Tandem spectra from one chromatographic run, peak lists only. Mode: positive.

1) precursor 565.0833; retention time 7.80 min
Product m/z,Height (%)
116.9690,4
195.0360,28
268.9489,4
310.9983,6
329.0080,14
353.0461,3
371.0552,100
565.0836,10

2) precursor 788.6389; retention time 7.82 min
Product m/z,Height (%)
184.0734,100
185.0761,11
489.3574,32
491.3737,61
493.3901,33
515.3738,15
517.3885,10
543.4058,9
547.4742,6
573.4880,10
599.5020,42
603.5358,8
753.6002,8
770.6638,4
771.6160,36

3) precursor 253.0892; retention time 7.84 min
Product m/z,Height (%)
59.0647,48
88.9381,2
114.9531,4
116.9690,88
134.9793,7
152.9907,3
195.0371,100
253.0896,8

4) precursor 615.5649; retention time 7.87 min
Product m/z,Height (%)
313.2743,13
314.2782,26
315.2812,27
316.2834,13
339.2895,12
340.2937,25
341.2968,30
342.2995,17
557.1652,3
577.5182,4
578.5228,6
579.5243,4
580.5295,100
598.5401,10
615.5650,33

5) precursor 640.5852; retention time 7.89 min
Product m/z,Height (%)
195.0361,3
262.2537,2
339.2903,23
340.2942,38
341.2972,28
604.5366,2
605.5413,74
623.5541,8
640.5854,100

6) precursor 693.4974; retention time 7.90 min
Product m/z,Height (%)
295.1951,18
321.2110,62
339.2209,4
377.2366,15
573.4527,3
633.4760,100

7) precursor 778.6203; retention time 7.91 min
Product m/z,Height (%)
263.2360,3
313.2754,3
465.3945,4
477.3540,8
478.3631,13
479.3405,6
479.3699,25
480.3779,19
481.3531,92
491.4107,8
493.4258,3
503.3788,4
504.3780,14
505.3538,100
506.3914,4
507.3724,11
561.4523,7
575.5053,68
577.5129,11
589.4836,11
601.5220,4
602.5242,6
603.5295,16
617.5106,5
718.5707,12
743.6189,30
761.6213,18
776.1779,3

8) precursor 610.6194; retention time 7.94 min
Product m/z,Height (%)
59.0650,6
95.0893,2
109.1018,2
123.1152,4
195.0350,3
236.2387,14
240.2705,2
245.2228,2
263.2350,3
264.2621,3
265.2558,3
311.2592,8
313.2753,64
336.2317,3
337.2748,63
339.2904,12
456.3871,2
529.5298,6
561.5170,8
561.5426,5
575.5037,100
577.5213,5
580.3375,2
592.5876,2
593.4774,3
593.5357,14
610.6140,24

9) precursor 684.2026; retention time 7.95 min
Product m/z,Height (%)
73.0495,2
147.0662,5
207.0326,8
221.0850,15
267.0002,7
281.0522,10
295.1039,4
324.9888,2
341.0199,45
355.0721,34
359.0298,3
400.9856,7
415.0373,2
429.0904,69
445.1209,2
475.0045,3
489.0572,3
651.1484,1
682.0381,2
684.2042,100

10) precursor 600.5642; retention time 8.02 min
Product m/z,Height (%)
299.2588,3
313.2743,13
327.2898,14
341.3059,3
565.5196,35
583.5296,2
598.6729,1
600.5688,100

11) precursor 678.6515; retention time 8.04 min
Product m/z,Height (%)
59.0642,19
135.1175,4
155.1423,2
237.2206,2
245.2264,3
261.2206,4
263.2355,8
379.2850,31
381.3004,100
383.3156,24
407.3158,83
409.3331,4
433.3313,7
435.3447,3
461.3629,14
463.3768,5
489.3933,52
491.4108,40
517.4239,15
545.4536,10
573.4875,70
601.5182,15
602.5882,4
643.5347,7
661.5396,26
668.5952,7
676.4259,2
678.6441,52

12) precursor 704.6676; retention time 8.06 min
Product m/z,Height (%)
59.0640,14
184.0755,3
185.0776,1
262.2508,1
319.2023,1
320.1971,1
381.2935,1
407.3211,1
409.3316,1
489.3865,2
515.4020,1
517.4225,1
521.4419,1
628.6127,3
644.5146,2
646.6158,2
655.4856,1
686.5604,1
687.5510,1
702.4391,1
704.6686,100

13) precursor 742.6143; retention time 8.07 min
Product m/z,Height (%)
184.0742,20
185.1160,8
239.2356,3
441.3196,5
460.3444,3
467.3632,5
469.3506,100
478.3554,6
497.3831,46
504.3655,4
523.4734,54
525.4219,5
551.5008,4
552.5172,3
565.5223,6
578.5330,2
579.5244,3
581.5287,5
601.5166,4
689.5024,3
693.5665,15
707.5128,6
707.6171,18
724.5897,4
724.6333,5
725.5822,3
725.6293,5
740.2933,4

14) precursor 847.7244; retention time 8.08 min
Product m/z,Height (%)
59.0648,4
184.0735,5
209.1205,2
265.2533,2
546.3854,3
547.3994,59
547.4742,4
548.4038,100
548.4719,5
549.4203,3
549.4872,3
550.4138,3
550.4910,5
574.4891,3
575.5044,4
576.5033,5
578.5299,2
601.5049,3
602.5228,4
603.5364,18
604.5377,41
654.1321,2
662.6332,2
812.6460,8
820.6775,5
829.6974,5
830.6563,13
830.7279,3

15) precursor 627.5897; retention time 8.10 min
Product m/z,Height (%)
313.2740,3
314.2776,3
327.2900,21
328.2930,21
339.2902,20
340.2935,28
353.3059,2
354.3085,4
592.5387,100
610.5494,7

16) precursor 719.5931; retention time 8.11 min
Product m/z,Height (%)
59.0642,8
184.0736,1
319.1953,6
321.2106,6
323.2291,1
375.2221,1
375.2351,1
435.3091,1
437.3161,4
463.3187,1
463.3491,2
491.3560,2
603.5362,1
659.4930,19
717.3135,1
719.5889,100

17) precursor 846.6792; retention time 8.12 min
Product m/z,Height (%)
265.2544,1
479.3701,1
521.4617,1
545.3843,6
547.4008,33
547.4749,2
549.4166,4
549.4880,2
550.4987,1
573.4177,2
573.4862,2
575.5039,3
577.5220,1
601.4395,1
601.5231,2
603.5356,16
629.4762,1
652.6140,1
661.6157,1
788.6249,1
811.6474,3
828.6799,2
829.6522,3
841.6489,1
843.9998,1
846.6851,100

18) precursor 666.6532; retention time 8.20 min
Product m/z,Height (%)
59.0652,5
245.2272,3
263.2377,9
337.2742,12
341.3060,4
342.3082,7
343.3102,4
364.2948,7
365.2946,5
367.2856,7
369.3010,100
379.2858,5
381.3020,4
383.3162,4
393.3004,31
395.3159,7
407.3164,87
409.3324,4
421.3321,20
465.3902,8
479.4090,3
533.4564,5
547.4747,23
561.4881,75
575.5030,26
631.5607,46
648.6331,10
649.5714,15

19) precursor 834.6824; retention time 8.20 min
Product m/z,Height (%)
223.1335,1
361.2755,4
467.3741,2
474.3700,2
493.3897,2
515.3721,1
517.3930,1
519.4385,1
533.3817,1
534.3914,1
535.3996,13
536.4044,1
537.4042,1
547.3989,2
561.4169,16
577.5208,11
589.4863,1
591.5294,1
599.4929,1
602.5195,1
603.5335,2
605.5518,2
617.5157,1
693.6210,1
799.6704,8
816.6595,1
817.6740,5
834.6799,100

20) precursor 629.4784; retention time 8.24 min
Product m/z,Height (%)
211.2061,3
293.2109,13
355.2853,65
356.2890,77
383.3154,31
384.3197,48
411.3466,4
412.3512,8
439.3792,2
440.3807,5
468.4130,4
496.4444,6
523.4728,16
524.4758,100
552.5076,5

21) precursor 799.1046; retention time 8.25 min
Product m/z,Height (%)
217.0178,60
393.0362,3
411.0468,100
517.3867,5
519.4028,14
543.4056,20
545.4226,3
575.5024,13
587.0626,6
605.0759,32
781.0813,3
799.1066,19

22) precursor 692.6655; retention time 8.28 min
Product m/z,Height (%)
59.0642,18
262.2551,3
263.2545,2
393.2994,7
395.3168,20
397.3329,6
405.3032,2
407.3177,12
409.3352,2
421.3322,8
489.3948,2
491.4117,4
503.4121,3
505.4259,2
517.4292,3
545.4590,2
559.4716,3
573.4890,10
587.5044,14
601.5230,4
616.6074,4
632.4625,3
634.6044,2
657.5728,3
674.6517,3
675.5601,5
675.5922,3
692.6646,100

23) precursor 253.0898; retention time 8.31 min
Product m/z,Height (%)
59.0646,52
88.9388,4
114.9539,4
116.9693,96
134.9789,8
152.9898,3
195.0370,100
253.0905,11

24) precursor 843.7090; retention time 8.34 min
Product m/z,Height (%)
195.0366,2
259.2065,1
277.2175,5
351.2564,1
479.3743,1
491.3729,1
543.4048,2
544.4089,3
545.4195,1
546.4255,2
549.4885,19
561.4526,10
577.5210,1
587.4676,18
589.4835,9
601.5208,1
602.5258,2
615.4990,14
719.5809,3
729.6021,1
743.6166,1
783.6138,2
825.6940,7
826.6638,7
841.0194,1
843.7035,100

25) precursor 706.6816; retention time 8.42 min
Product m/z,Height (%)
59.0638,4
135.1171,4
183.1745,3
245.2260,2
261.2221,2
263.2385,6
407.3158,3
409.3315,86
411.3474,14
435.3472,14
463.3773,12
489.3943,100
491.4096,26
517.4254,40
519.4414,83
545.4581,10
573.4872,11
671.5627,3
689.5714,17
704.3711,2
706.6747,13

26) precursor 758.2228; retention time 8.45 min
Product m/z,Height (%)
73.0497,1
147.0662,7
184.0737,2
207.0330,5
221.0854,12
266.9998,3
281.0526,47
295.1038,3
299.0622,3
326.9665,5
341.0195,24
355.0715,19
359.0290,1
369.1232,2
400.9860,2
415.0382,19
429.0905,30
475.0043,2
503.1089,41
563.0754,1
741.1956,2
755.8191,3
758.2224,100

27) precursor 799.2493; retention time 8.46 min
Product m/z,Height (%)
59.0648,15
217.0191,27
261.2227,5
317.2499,2
411.0480,45
515.3687,2
517.3840,3
517.4241,6
521.4583,9
523.4713,2
525.4738,2
543.4052,6
543.4408,4
545.4576,3
571.4745,7
573.4855,2
577.5175,6
587.0623,3
599.5023,13
605.0748,13
781.6748,11
797.1266,2
797.6218,7
799.2504,100

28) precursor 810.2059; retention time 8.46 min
Product m/z,Height (%)
521.4561,3
557.1672,3
616.1793,100
775.6796,4
793.6866,2
810.2085,89

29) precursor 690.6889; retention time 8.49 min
Product m/z,Height (%)
59.0641,21
203.1797,1
261.2204,1
266.2852,1
287.2362,1
369.3363,4
411.3418,1
412.3487,1
490.3974,1
518.4274,1
546.5021,1
588.6055,1
589.6166,2
602.5234,2
614.6296,1
632.6357,3
655.5643,2
672.5532,1
672.5760,2
673.5756,1
688.4754,1
690.6868,100

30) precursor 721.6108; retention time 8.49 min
Product m/z,Height (%)
59.0642,13
184.0724,2
321.2048,4
323.2211,1
323.2344,1
437.3263,2
465.3629,4
493.4028,1
495.4377,1
569.4517,1
579.5361,1
580.5407,20
605.5708,3
606.6300,3
608.6235,2
622.6193,2
630.6122,2
630.6342,1
634.6639,1
648.6567,1
661.4982,6
661.5219,1
703.6068,3
704.6175,1
711.5351,2
711.5486,1
711.5716,2
721.6024,100

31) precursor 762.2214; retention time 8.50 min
Product m/z,Height (%)
147.0643,1
184.0733,15
223.0806,1
281.0533,4
282.0534,3
283.0486,6
284.0489,2
285.0474,1
342.0168,1
343.0187,3
344.0137,1
345.0123,1
355.0702,1
356.0696,1
357.0702,2
358.0703,1
416.0385,1
417.0316,2
418.0354,1
419.0297,1
431.0873,4
432.0870,2
433.0814,2
505.1051,5
506.1040,3
507.1052,4
621.6176,2
762.2197,100

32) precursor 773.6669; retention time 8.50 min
Product m/z,Height (%)
135.1164,1
149.1325,1
184.0736,1
211.2066,1
215.1788,1
233.1909,3
243.2112,1
257.2145,1
261.2213,6
285.2441,2
313.2750,2
317.2490,1
443.3921,1
471.4219,1
489.3561,2
490.3624,1
491.3726,2
495.4398,16
499.4535,1
517.3831,1
517.4265,12
523.4725,9
545.4559,12
573.4882,8
605.5428,1
755.6535,12
771.2087,1
773.6578,100

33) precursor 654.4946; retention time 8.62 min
Product m/z,Height (%)
339.2909,24
341.3056,7
353.3065,7
355.3218,24
369.3371,3
619.5668,100
637.5759,6

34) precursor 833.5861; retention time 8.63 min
Product m/z,Height (%)
195.0359,11
277.2167,7
520.4460,10
521.4577,17
522.4615,26
523.4708,7
533.4212,14
534.4248,22
535.4362,14
536.4415,22
547.4736,10
548.4768,18
559.4382,10
560.4408,20
562.4557,11
575.5056,11
576.5071,32
577.4477,13
587.4697,12
588.4713,28
590.4866,9
605.4812,7
615.4980,13
616.5029,39
798.6709,26
815.6802,14
816.6811,100
833.5838,7

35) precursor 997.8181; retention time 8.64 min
Product m/z,Height (%)
59.0635,1
195.0354,1
491.3703,1
492.3745,1
577.5216,1
578.5225,2
590.4832,2
601.5212,1
603.5327,1
604.5370,2
615.4927,1
616.4980,2
627.4623,1
651.4539,1
697.5104,1
698.5117,1
747.6122,1
748.6136,2
907.7016,13
912.7371,9
937.7498,2
939.7662,1
944.7343,1
962.7556,3
979.7650,1
980.7624,4
994.6814,1
997.8057,100

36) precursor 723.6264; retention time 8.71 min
Product m/z,Height (%)
59.0640,21
323.2242,1
351.1784,1
423.3421,1
424.3502,1
425.3688,1
426.3618,1
427.3616,1
450.3275,1
467.3764,1
523.5286,1
524.4847,1
551.5005,1
580.3583,1
604.5319,1
607.3906,1
663.4516,2
663.5221,3
687.5482,2
705.6727,1
706.5035,10
706.6235,2
721.3264,1
723.6243,100

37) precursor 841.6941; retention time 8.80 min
Product m/z,Height (%)
219.1742,2
275.1999,1
277.2162,6
521.4554,1
547.4717,13
549.4872,10
559.4344,5
561.4509,13
575.4999,1
585.4503,5
587.4664,4
589.4823,1
613.4822,22
615.4974,1
617.5148,1
839.0229,1
841.6890,100

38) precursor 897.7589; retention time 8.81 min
Product m/z,Height (%)
277.2164,3
339.2896,1
491.3750,1
541.4613,1
559.4733,1
577.5204,1
595.4727,1
597.4869,1
599.5016,1
601.5179,1
603.5339,13
613.4821,8
615.4971,26
617.5115,5
641.5116,2
773.6283,2
783.6484,2
797.6664,1
879.7427,11
880.7120,1
894.9013,1
897.7531,100

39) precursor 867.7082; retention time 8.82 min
Product m/z,Height (%)
179.1436,2
275.2015,1
277.2172,6
351.2534,1
573.4890,15
575.5034,3
585.4518,2
587.4678,12
589.4830,5
611.4678,9
613.4833,14
615.4979,1
639.4985,1
673.6317,1
849.6979,1
864.9497,1
867.7073,100

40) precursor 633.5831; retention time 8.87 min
Product m/z,Height (%)
252.2708,11
253.2727,6
264.2693,100
265.2729,84
275.2034,4
276.2071,5
277.2145,3
282.2792,17
283.2835,11
293.2119,46
294.2151,40
295.2180,27
368.3918,4
533.4224,4
603.6241,8
615.4944,9
615.6273,40
631.5067,4
631.6305,6
633.5803,64

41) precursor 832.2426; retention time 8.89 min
Product m/z,Height (%)
147.0661,2
207.0325,2
221.0853,9
267.0000,3
281.0523,16
295.1035,2
326.9664,2
341.0193,7
355.0716,47
369.1232,1
400.9869,2
415.0374,7
429.0903,9
489.0570,2
503.1089,9
577.1273,5
815.2145,2
815.6778,2
829.6039,1
832.2415,100

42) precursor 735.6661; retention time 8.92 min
Product m/z,Height (%)
261.2217,10
435.3477,24
436.3514,32
437.3636,44
438.3670,64
439.3798,41
440.3823,60
461.3646,16
462.3674,27
463.3779,6
464.3823,10
489.3945,24
490.3978,49
492.4130,11
517.4263,38
518.4291,100
519.4384,14
520.4449,34
545.4565,14
546.4600,42
547.4738,11
548.4761,37
573.4881,9
574.4920,37
601.5193,8
602.5231,53
700.5963,9
718.6066,41

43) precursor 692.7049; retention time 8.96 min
Product m/z,Height (%)
59.0645,18
266.2834,1
435.3492,1
464.3794,1
491.3958,1
616.6415,1
632.1718,1
633.1772,2
634.6464,3
657.5834,1
674.5791,1
690.5460,1
692.7047,100

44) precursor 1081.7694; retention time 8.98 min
Product m/z,Height (%)
116.9686,2
195.0364,30
196.0398,2
428.3665,1
503.3756,1
546.4314,1
599.5012,1
601.5171,1
611.4675,1
613.4819,2
619.5551,1
654.4687,1
910.7166,16
935.7360,1
1063.8336,1
1063.8639,1
1081.7626,100

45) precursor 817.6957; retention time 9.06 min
Product m/z,Height (%)
277.2162,14
521.4584,1
523.4728,33
533.4207,3
537.4484,2
561.4522,57
589.4833,33
617.5142,3
817.6933,100

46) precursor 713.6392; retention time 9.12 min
Product m/z,Height (%)
411.3475,3
412.3513,7
413.3536,8
414.3571,5
437.3620,3
438.3672,11
439.3719,16
440.3750,12
441.3863,3
466.3989,4
467.4025,7
468.4066,8
469.4160,2
494.4325,4
495.4348,8
496.4384,10
497.4480,3
498.4511,3
522.4611,3
523.4650,5
524.4698,10
525.4808,4
526.4840,6
552.4982,3
579.5292,6
580.5278,14
685.6396,2
713.6398,100

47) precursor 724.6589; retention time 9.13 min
Product m/z,Height (%)
95.0867,2
121.1023,3
149.1323,3
161.1338,3
189.1653,3
265.2521,4
269.2274,2
283.2413,3
339.3083,2
407.3671,8
425.3657,45
451.3795,9
453.3953,18
465.3907,10
468.4135,5
479.4126,17
481.4269,18
493.4284,7
507.4402,73
519.4441,3
521.4568,100
524.4592,4
535.4732,6
537.4828,4
689.6259,3
706.6956,4
707.6380,10
722.3405,3

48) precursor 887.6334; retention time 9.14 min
Product m/z,Height (%)
195.0362,2
219.1755,3
275.2014,2
277.2174,20
278.2207,10
574.4919,4
575.5039,25
576.5074,42
577.5197,9
578.5236,11
587.4684,11
588.4716,19
589.4836,27
590.4868,44
600.5063,2
601.5186,3
602.5233,8
605.4709,3
613.4834,39
614.4874,73
615.4996,4
616.5020,9
630.4802,3
631.4878,6
852.7148,6
869.7205,9
870.7261,100

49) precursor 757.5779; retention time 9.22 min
Product m/z,Height (%)
184.0721,1
236.2384,1
237.2410,1
261.2180,1
262.2539,10
263.2580,7
264.2687,3
265.2703,3
280.2650,1
401.3417,1
427.3617,1
473.3610,1
474.4610,1
475.3665,1
475.4722,2
500.4819,3
501.3898,3
501.4857,9
501.5139,1
502.5049,1
503.5013,2
519.4955,1
552.5047,1
645.5148,1
739.6261,2
740.6846,1
755.3426,1
757.5756,100

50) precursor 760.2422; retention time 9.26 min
Product m/z,Height (%)
184.0738,100
282.0410,5
283.2655,6
293.2171,8
296.2978,6
371.0988,8
372.0612,5
461.3521,6
463.3848,7
463.4529,9
465.3926,8
487.3796,32
493.4245,15
495.4383,12
506.4968,8
515.4178,10
521.4627,16
522.4899,16
523.4775,13
532.5065,6
545.4535,7
573.4836,5
575.5013,14
575.5219,7
577.5175,75
743.6136,9
758.2442,5
758.2818,6

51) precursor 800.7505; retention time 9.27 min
Product m/z,Height (%)
262.2534,2
264.2701,1
266.2853,1
282.2800,2
284.2964,2
453.3955,2
500.4823,3
502.4983,3
503.4093,7
504.5169,1
505.4271,5
518.4941,9
520.5101,28
522.5254,17
536.5043,3
538.5198,10
540.5369,6
541.4276,2
543.4398,2
544.5098,5
546.5267,3
562.5207,3
583.4716,2
597.4878,2
599.5041,11
782.7403,31
783.6500,6
800.7478,100

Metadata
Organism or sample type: Homo sapiens
Material: white subcutaneous adipose tissue
Method: QTOF positive mode
Study: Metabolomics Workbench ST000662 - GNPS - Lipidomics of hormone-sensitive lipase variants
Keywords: Metabolomics Workbench, ST000662, MS analysis
Accession: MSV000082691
